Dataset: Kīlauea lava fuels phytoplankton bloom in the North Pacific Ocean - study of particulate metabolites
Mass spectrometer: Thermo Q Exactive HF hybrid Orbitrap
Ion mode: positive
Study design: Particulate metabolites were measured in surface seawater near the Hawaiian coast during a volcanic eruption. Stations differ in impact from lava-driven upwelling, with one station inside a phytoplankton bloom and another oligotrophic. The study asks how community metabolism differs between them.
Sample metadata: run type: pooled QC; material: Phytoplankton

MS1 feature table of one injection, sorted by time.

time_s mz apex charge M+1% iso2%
57 280.9933 4.5e4 - - -
57 233.8718 4.2e4 - - -
57 404.8194 4.1e4 - - -
57 104.9082 3.7e4 - - -
57 174.9534 3.0e5 - - -
57 244.0238 2.5e5 - - -
57 110.5220 1.5e5 - - -
57 238.0936 1.2e5 - - -
57 436.1444 6.8e4 - - -
57 193.9738 6.2e4 - - -
57 214.9427 5.8e4 - - -
57 284.8497 5.6e4 - - -
57 190.8482 5.3e4 - - -
57 201.0656 4.4e4 - - -
57 220.9345 4.4e4 - - -
57 286.9496 4.1e4 - - -
57 126.0414 6.2e4 - - -
57 309.9392 5.6e4 - - -
57 101.0534 5.6e4 - - -
57 265.0157 5.4e4 - - -
57 219.9293 4.7e4 - - -
57 231.8748 4.3e4 - - -
57 262.9128 4.1e4 - - -
57 200.0076 4.0e4 - - -
57 319.8796 3.8e4 - - -
58 317.1346 3.6e5 - - -
58 247.1290 1.9e5 - - -
58 233.1245 8.2e4 - - -
58 170.9609 7.0e4 - - -
58 148.0726 5.7e4 - - -
58 159.9642 4.7e4 - - -
58 95.5460 4.4e4 - - -
58 216.9397 4.0e4 - - -
58 168.0099 3.7e4 - - -
58 197.1223 1.4e5 - - -
58 203.1392 1.4e5 - - -
58 299.1603 5.8e4 - - -
58 169.0859 5.5e4 - - -
58 168.0255 5.4e4 - - -
58 123.0490 5.2e4 - - -
58 153.0409 4.9e4 - - -
58 241.9996 4.8e4 - - -
58 108.0215 4.4e4 - - -
58 299.9306 3.6e4 - - -
58 198.0623 3.1e5 - - -
58 119.0494 1.9e5 - - -
58 91.0548 1.8e5 - - -
58 301.1397 8.5e4 - - -
58 204.0633 7.5e4 - - -
58 160.0226 5.7e4 - - -
58 112.0760 5.5e4 - - -
58 229.1549 4.7e4 - - -
58 237.9197 4.6e4 - - -
58 159.5598 4.2e4 - - -
59 165.0547 6.5e5 1 11 -
59 123.0440 4.0e5 - - -
59 147.0441 1.6e5 - - -
59 166.0725 1.3e5 - - -
59 123.1170 9.4e4 - - -
59 331.1865 7.8e4 - - -
59 180.5745 7.4e4 - - -
59 182.5901 6.2e4 - - -
59 336.1654 5.8e4 - - -
59 121.0650 5.6e4 - - -
59 129.0532 3.8e4 - - -
59 110.5220 1.4e5 - - -
59 213.9694 7.4e4 - - -
59 297.8976 6.4e4 - - -
59 179.0679 4.5e4 - - -
59 107.0495 3.4e4 - - -
59 143.0680 1.8e5 - - -
59 379.1478 1.1e5 - - -
59 194.1394 6.2e4 - - -
59 159.4996 5.3e4 - - -
59 200.1467 4.0e4 - - -
60 94.5462 3.2e5 - - -
60 329.1709 1.0e5 - - -
60 209.1536 5.4e4 - - -
60 120.0810 4.0e4 - - -
60 348.9328 3.8e4 - - -
60 194.0098 3.7e4 - - -
60 183.0364 3.5e4 - - -
60 218.1387 5.5e5 1 12 -
60 217.1546 8.5e4 - - -
60 215.1392 5.0e4 - - -
60 140.5337 4.2e4 - - -
60 126.0055 3.9e4 - - -
60 261.1446 8.3e4 - - -
60 183.9885 6.7e4 - - -
60 106.0655 5.5e4 - - -
60 233.9667 3.7e4 - - -
60 155.9747 3.3e4 - - -
60 229.0724 3.0e4 - - -
61 186.1125 3.4e5 - - -
61 282.0948 9.8e4 - - -
61 173.9595 4.5e4 - - -
61 257.9772 4.3e4 - - -
61 285.1446 4.2e5 2 22 -
61 236.9853 1.5e5 - - -
61 93.0452 1.0e5 - - -
